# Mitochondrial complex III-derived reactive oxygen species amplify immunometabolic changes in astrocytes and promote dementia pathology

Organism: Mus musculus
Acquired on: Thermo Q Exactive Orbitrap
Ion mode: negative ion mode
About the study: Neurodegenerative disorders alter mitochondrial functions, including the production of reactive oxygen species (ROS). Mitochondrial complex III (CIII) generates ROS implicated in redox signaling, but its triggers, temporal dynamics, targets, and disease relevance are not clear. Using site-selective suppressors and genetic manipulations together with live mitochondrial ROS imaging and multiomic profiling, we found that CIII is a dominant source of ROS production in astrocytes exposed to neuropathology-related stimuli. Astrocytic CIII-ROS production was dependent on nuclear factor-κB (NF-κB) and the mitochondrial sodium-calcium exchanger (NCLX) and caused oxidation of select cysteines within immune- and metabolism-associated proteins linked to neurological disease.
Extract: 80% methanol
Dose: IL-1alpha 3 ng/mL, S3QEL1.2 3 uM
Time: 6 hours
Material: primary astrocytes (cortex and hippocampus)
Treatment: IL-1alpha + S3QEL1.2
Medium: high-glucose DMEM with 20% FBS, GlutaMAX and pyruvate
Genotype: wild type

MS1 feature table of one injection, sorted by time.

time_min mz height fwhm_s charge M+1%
9.57 302.073 8.3e4 17 - -
9.57 397.115 6.9e4 12 - -
9.57 135.031 4.3e4 13 - -
9.57 139.017 3.3e4 47 - -
9.57 299.003 3.3e4 39 - -
9.57 194.946 3.1e4 21 - -
9.57 784.148 3.0e4 9 - -
9.59 365.031 2.7e5 39 - -
9.59 263.012 1.1e5 20 - -
9.59 320.997 8.1e4 19 - -
9.59 361.007 4.5e4 7 - -
9.59 328.984 4.1e4 23 - -
9.59 342.966 4.1e4 18 - -
9.59 200.955 3.8e4 10 - -
9.59 280.978 3.7e4 20 - -
9.59 441.026 3.5e4 9 - -
9.59 177.078 3.4e4 37 - -
9.59 158.989 3.4e4 37 - -
9.59 328.044 3.3e4 6 - -
9.59 135.945 3.0e4 41 - -
9.61 343.049 1.3e5 11 - -
9.61 282.958 1.3e5 12 - -
9.61 246.041 9.6e4 12 - -
9.61 260.963 6.5e4 28 - -
9.61 166.054 5.8e4 39 - -
9.61 463.008 4.9e4 18 - -
9.61 238.981 4.1e4 38 - -
9.61 424.969 3.2e4 13 - -
9.61 403.058 3.0e4 9 - -
9.64 164.039 3.8e5 16 1 10
9.64 305.023 3.8e5 23 - -
9.64 261.059 3.1e5 15 1 8
9.64 270.102 2.0e5 293 - -
9.64 261.047 2.0e5 16 1 19
9.64 260.975 1.4e5 12 - -
9.64 387.026 1.3e5 19 - -
9.64 201.038 1.3e5 17 - -
9.64 403.070 1.2e5 12 1 23
9.64 171.027 1.2e5 13 - -
9.64 425.053 1.1e5 11 - -
9.64 252.066 9.4e4 12 - -
9.64 359.036 7.7e4 12 - -
9.64 352.104 5.5e4 33 - -
9.64 381.006 5.4e4 23 - -
9.64 165.034 5.4e4 12 - -
9.64 364.960 5.2e4 11 - -
9.64 232.094 4.6e4 9 - -
9.64 168.030 4.6e4 51 - -
9.64 293.010 3.9e4 9 - -
9.64 247.063 3.8e4 9 - -
9.64 114.003 3.3e4 103 - -
9.64 298.931 3.2e4 14 - -
9.64 256.236 3.1e4 45 - -
9.66 344.102 4.2e5 15 1 16
9.66 321.067 3.7e5 16 1 26
9.66 321.080 3.1e5 15 1 13
9.66 275.054 2.6e5 13 - -
9.66 139.984 1.7e5 5 - -
9.66 196.028 9.7e4 10 - -
9.66 278.981 9.6e4 15 - -
9.66 238.994 8.5e4 14 - -
9.66 277.050 8.5e4 12 - -
9.66 345.015 8.4e4 16 - -
9.66 359.023 7.1e4 9 - -
9.66 449.108 6.8e4 11 - -
9.66 278.036 6.3e4 10 - -
9.66 117.929 5.9e4 33 - -
9.66 187.036 5.7e4 6 - -
9.66 744.317 5.4e4 10 - -
9.66 242.985 5.3e4 26 - -
9.66 243.048 5.0e4 17 - -
9.66 343.062 4.9e4 11 - -
9.66 306.087 3.9e4 9 - -
9.66 235.020 3.8e4 10 - -
9.66 202.072 3.5e4 54 - -
9.68 156.991 3.8e5 64 - -
9.68 153.017 2.0e5 16 - -
9.68 141.005 1.7e5 13 - -
9.68 146.082 1.2e5 16 - -
9.68 403.083 9.4e4 12 - -
9.68 171.015 4.4e4 11 - -
9.68 326.109 4.3e4 8 - -
9.68 342.086 3.6e4 6 - -
9.70 307.084 1.4e5 18 - -
9.70 462.096 1.1e5 13 - -
9.70 89.021 9.4e4 11 - -
9.70 136.991 7.0e4 53 - -
9.70 119.030 6.2e4 16 - -
9.70 161.036 4.5e4 13 - -
9.70 231.036 4.5e4 10 - -
9.70 165.019 4.3e4 24 - -
9.70 279.025 4.0e4 14 - -
9.70 165.067 3.7e4 18 - -
9.72 463.093 3.9e5 14 1 22
9.72 480.123 2.5e5 9 - -
9.72 360.131 2.1e5 13 - -
9.72 132.067 1.8e5 12 - -
9.72 326.145 1.4e5 11 - -
9.72 436.075 9.3e4 9 - -
9.72 317.001 7.2e4 6 - -
9.72 135.971 6.0e4 102 - -
9.72 101.028 4.4e4 7 - -
9.72 78.959 4.4e4 47 - -
9.72 215.056 4.4e4 13 - -
9.74 122.025 4.2e5 72 - -
9.74 135.045 4.0e5 66 - -
9.74 179.047 3.1e5 15 - -
9.74 130.062 3.0e5 4 - -
9.74 285.083 2.9e5 11 - -
9.74 282.033 2.3e5 17 - -
9.74 312.130 2.0e5 20 - -
9.74 187.097 1.8e5 17 - -
9.74 211.039 1.7e5 9 - -
9.74 179.044 1.5e5 14 - -
9.74 217.019 1.2e5 21 - -
9.74 293.068 9.3e4 8 - -
9.74 427.126 8.8e4 13 - -
9.74 215.116 8.7e4 17 - -
9.74 414.093 8.6e4 12 - -
9.74 374.075 8.5e4 7 - -
9.74 338.098 7.9e4 21 - -
9.74 215.050 7.5e4 18 - -
9.74 191.050 7.1e4 10 - -
9.74 337.054 7.0e4 13 - -
9.74 299.098 6.2e4 12 - -
9.74 201.124 6.1e4 13 - -
9.74 214.952 4.7e4 13 - -
9.74 291.027 4.3e4 52 - -
9.74 140.072 4.1e4 25 - -
9.76 458.128 3.0e5 15 1 31
9.76 253.009 2.9e5 19 - -
9.76 308.098 2.5e5 31 1 24
9.76 274.177 1.9e5 11 - -
9.76 454.240 1.3e5 12 - -
9.76 402.107 9.9e4 9 - -
9.76 349.161 9.4e4 18 - -
9.76 208.065 7.4e4 10 - -
9.76 737.223 6.7e4 8 - -
9.76 400.099 6.7e4 12 - -
9.76 173.057 6.7e4 11 - -
9.76 202.029 6.4e4 6 - -
9.76 329.109 6.3e4 7 - -
9.76 161.040 5.8e4 12 - -
9.76 91.778 5.7e4 25 - -
9.76 348.141 5.4e4 7 - -
9.76 408.161 5.2e4 6 - -
9.76 171.139 5.2e4 24 - -
9.77 354.072 3.2e5 27 - -
9.77 655.223 2.0e5 15 1 37
9.77 89.022 1.5e5 7 - -
9.77 217.021 1.2e5 16 - -
9.77 397.182 9.7e4 12 - -
9.77 835.284 8.9e4 14 - -
9.77 401.075 8.6e4 21 - -
9.77 179.119 8.3e4 17 - -
9.77 161.038 7.4e4 16 - -
9.77 215.016 6.2e4 26 - -
9.77 154.026 5.7e4 8 - -
9.77 184.061 5.4e4 37 - -
9.77 284.099 5.2e4 16 - -
9.79 549.173 2.1e5 25 - -
9.79 222.044 1.5e5 13 - -
9.79 212.054 1.4e5 20 - -
9.79 244.056 1.4e5 39 - -
9.79 104.035 9.3e4 22 - -
9.79 325.161 8.1e4 11 - -
9.79 308.073 7.4e4 9 - -
9.79 284.125 7.2e4 9 - -
9.79 385.115 7.1e4 14 - -
9.79 179.040 6.0e4 12 - -
9.79 239.090 5.9e4 15 - -
9.79 149.024 5.6e4 11 - -
9.79 166.051 5.6e4 11 - -
9.79 243.077 4.9e4 11 - -
9.81 203.104 4.4e5 11 - -
9.81 753.282 4.2e5 13 - -
9.81 830.322 2.8e5 11 1 29
9.81 217.119 2.4e5 12 - -
9.81 156.912 1.4e5 6 - -
9.81 381.187 1.3e5 11 - -
9.81 220.082 1.1e5 12 - -
9.81 383.167 1.1e5 12 - -
9.81 169.098 8.4e4 17 - -
9.81 316.091 6.2e4 8 - -
9.81 575.224 5.5e4 8 - -
9.81 325.125 5.4e4 17 - -
9.81 179.074 3.7e4 12 - -
9.81 116.043 3.4e4 34 - -
9.81 145.098 3.2e4 9 - -
9.83 316.135 2.2e5 13 - -
9.83 300.076 2.1e5 14 - -
9.83 318.096 1.6e5 14 - -
9.83 832.300 1.3e5 7 1 42
9.83 119.039 9.7e4 18 - -
9.83 912.323 9.5e4 12 - -
9.83 428.108 9.0e4 8 - -
9.83 775.262 7.6e4 6 - -
9.83 215.092 6.1e4 11 - -
9.83 257.043 6.0e4 7 - -
9.83 149.994 6.0e4 5 - -
